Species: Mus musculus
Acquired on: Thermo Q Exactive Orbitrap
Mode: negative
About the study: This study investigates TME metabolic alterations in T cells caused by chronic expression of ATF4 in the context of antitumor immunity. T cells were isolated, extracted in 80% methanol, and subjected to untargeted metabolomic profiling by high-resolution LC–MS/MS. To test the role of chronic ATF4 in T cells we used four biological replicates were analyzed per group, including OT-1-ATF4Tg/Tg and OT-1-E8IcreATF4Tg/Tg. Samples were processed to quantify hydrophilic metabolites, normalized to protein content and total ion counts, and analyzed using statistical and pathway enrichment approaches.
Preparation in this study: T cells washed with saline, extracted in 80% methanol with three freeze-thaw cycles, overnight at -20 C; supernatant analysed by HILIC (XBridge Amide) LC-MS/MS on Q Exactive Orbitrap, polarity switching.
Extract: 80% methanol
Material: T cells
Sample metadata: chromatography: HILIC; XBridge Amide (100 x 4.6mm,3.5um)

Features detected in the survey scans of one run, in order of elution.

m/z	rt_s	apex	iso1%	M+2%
131.0824	664	3.4e4	-	-
141.0619	664	3.0e4	-	-
234.1079	664	2.9e4	-	-
215.0327	666	2.4e5	-	-
94.9807	666	1.1e5	-	-
89.0186	666	1.1e5	-	-
116.0859	666	4.3e4	-	-
189.0881	666	3.9e4	-	-
198.0747	666	3.3e4	-	-
69.0095	666	3.1e4	-	-
152.0461	666	3.0e4	-	-
117.0779	666	2.8e4	-	-
140.9718	666	2.7e4	-	-
128.0306	667	8.6e4	-	-
90.0304	667	5.7e4	-	-
130.1264	669	2.2e5	-	-
89.0150	669	1.8e5	-	-
89.0468	671	2.9e5	-	-
130.0465	671	2.1e5	-	-
129.0194	671	1.8e5	-	-
129.0608	671	9.7e4	-	-
217.0297	671	9.5e4	-	-
130.0983	671	9.1e4	-	-
119.0394	671	7.1e4	-	-
240.1353	671	4.3e4	-	-
257.1617	671	3.3e4	-	-
116.0801	671	3.1e4	-	-
401.1299	671	2.7e4	-	-
200.1291	671	2.6e4	-	-
89.0018	672	3.0e5	-	-
158.9950	672	2.2e5	-	-
138.0561	672	4.2e4	-	-
131.0542	672	4.2e4	-	-
157.1233	672	3.9e4	-	-
241.1806	672	3.0e4	-	-
132.0123	672	2.9e4	-	-
198.0883	674	6.0e4	-	-
130.0664	674	4.7e4	-	-
131.0843	676	2.3e5	-	-
269.0877	676	1.1e5	-	-
121.0390	676	1.0e5	-	-
129.0518	676	6.6e4	-	-
108.9018	676	6.2e4	-	-
119.0313	676	6.1e4	-	-
172.9856	676	5.7e4	-	-
337.0544	676	5.4e4	-	-
158.9117	676	4.7e4	-	-
230.0622	676	4.2e4	-	-
192.0878	676	3.6e4	-	-
198.0540	676	3.2e4	-	-
278.9290	676	3.1e4	-	-
190.0507	676	3.1e4	-	-
179.0562	677	5.0e5	-	-
214.0487	677	2.5e5	-	-
188.0047	677	8.7e4	-	-
143.9704	677	8.1e4	-	-
230.9233	677	7.3e4	-	-
110.9853	677	6.7e4	-	-
260.1614	677	6.4e4	-	-
156.9784	677	6.3e4	-	-
286.8897	677	3.9e4	-	-
204.0199	677	3.2e4	-	-
120.0349	677	3.1e4	-	-
157.0014	679	8.3e4	-	-
118.9998	679	4.0e4	-	-
110.8989	679	3.7e4	-	-
166.0508	679	3.1e4	-	-
194.9370	681	3.8e5	-	-
156.9962	681	3.2e5	-	-
89.0022	681	2.9e5	-	-
128.0382	681	2.4e5	-	-
89.0154	681	1.6e5	-	-
156.9995	681	1.5e5	-	-
130.0702	681	1.4e5	-	-
158.9701	681	1.4e5	-	-
131.0754	681	1.3e5	-	-
130.1051	681	9.9e4	-	-
98.9558	681	8.3e4	-	-
157.0135	681	8.1e4	-	-
119.0306	681	7.4e4	-	-
292.9141	681	7.2e4	-	-
178.9633	681	5.2e4	-	-
232.9206	681	4.1e4	-	-
136.9416	681	4.0e4	-	-
136.0074	681	3.5e4	-	-
160.9495	681	3.4e4	-	-
134.9434	682	4.5e5	-	-
130.2430	682	4.4e5	-	-
134.0472	682	4.4e5	-	-
162.0772	682	3.9e5	-	-
88.9360	682	3.6e5	-	-
157.1972	682	3.2e5	-	-
129.9308	682	2.7e5	-	-
310.9343	682	2.3e5	-	-
156.7834	682	2.2e5	-	-
450.9221	682	1.5e5	-	-
354.9428	682	1.4e5	-	-
116.2028	682	1.3e5	-	-
330.8700	682	1.3e5	-	-
162.9570	682	1.3e5	-	-
294.9031	682	1.1e5	-	-
128.0305	682	9.9e4	-	-
115.9398	682	9.4e4	-	-
156.7866	682	9.1e4	-	-
284.9784	682	8.9e4	-	-
232.8928	682	8.8e4	-	-
408.9115	682	8.0e4	-	-
328.9003	682	6.7e4	-	-
129.2095	682	6.0e4	-	-
88.8490	682	6.0e4	-	-
212.9573	682	5.9e4	-	-
452.9014	682	5.8e4	-	-
119.1712	682	5.8e4	-	-
354.9243	682	5.4e4	-	-
208.0729	682	5.3e4	-	-
262.0485	682	4.7e4	-	-
452.9199	682	4.5e4	-	-
152.0023	682	4.4e4	-	-
428.8468	682	4.0e4	-	-
256.9471	682	3.4e4	-	-
164.9540	682	3.3e4	-	-
156.9976	684	4.2e5	-	-
132.0915	684	2.7e5	-	-
89.0470	684	2.4e5	-	-
760.0845	684	1.5e5	27	-
137.9963	684	1.3e5	-	-
188.9996	684	1.2e5	-	-
217.0118	684	9.4e4	-	-
227.0327	684	8.5e4	-	-
226.0121	684	7.8e4	-	-
312.9326	684	7.2e4	-	-
392.8799	684	7.1e4	-	-
156.9760	684	6.5e4	-	-
139.9756	684	5.6e4	-	-
229.0482	684	5.5e4	-	-
192.9575	684	5.5e4	-	-
444.0329	684	5.0e4	-	-
160.9114	684	4.7e4	-	-
172.0016	684	3.3e4	-	-
157.0425	686	1.2e5	-	-
114.9803	686	5.5e4	-	-
89.0018	687	2.6e5	-	-
123.0564	687	1.3e5	-	-
194.9465	687	6.3e4	-	-
144.9733	687	5.7e4	-	-
167.0469	687	3.2e4	-	-
294.9603	689	2.2e5	-	-
603.0043	689	1.3e5	-	-
126.0562	689	9.7e4	-	-
227.0593	689	9.3e4	-	-
392.9374	689	5.5e4	-	-
237.0615	689	5.5e4	-	-
186.0175	689	5.0e4	-	-
376.9061	689	3.8e4	-	-
346.0560	691	2.7e5	-	-
333.0592	691	1.9e5	-	-
434.9482	691	1.2e5	-	-
181.0717	691	1.1e5	-	-
221.0304	691	6.7e4	-	-
196.9832	691	6.7e4	-	-
278.9289	691	6.3e4	-	-
88.0123	691	6.3e4	-	-
61.9882	691	5.3e4	-	-
212.1039	691	4.8e4	-	-
227.0047	691	4.0e4	-	-
418.9743	692	4.9e5	-	-
119.0170	692	4.8e5	-	-
130.0509	692	4.4e5	-	-
376.9634	692	1.5e5	-	-
587.0309	692	1.4e5	-	-
269.0045	692	1.2e5	-	-
744.1080	692	1.0e5	-	-
197.0484	692	8.4e4	-	-
265.0746	692	6.0e4	-	-
180.0377	692	5.7e4	-	-
166.9839	692	5.4e4	-	-
89.0276	694	4.8e5	-	-
500.9770	694	2.5e5	-	-
129.0192	694	1.2e5	-	-
351.0079	694	8.5e4	-	-
306.9818	694	7.9e4	-	-
360.9898	696	3.8e5	-	-
582.9811	696	2.1e5	-	-
178.9728	696	1.3e5	-	-
433.0111	696	1.1e5	-	-
378.9562	696	1.0e5	-	-
125.0243	696	4.9e4	-	-
669.0347	696	4.7e4	-	-
442.9929	697	2.4e5	-	-
590.9682	697	1.9e5	-	-
82.0033	697	1.4e5	-	-
508.9642	697	1.2e5	-	-
296.9526	697	1.1e5	-	-
182.0130	697	9.8e4	-	-
188.0460	697	8.1e4	-	-
193.0717	697	7.7e4	-	-
116.0381	697	6.8e4	-	-
87.0459	697	4.5e4	-	-
99.0087	697	4.2e4	-	-
140.8433	699	4.5e5	-	-
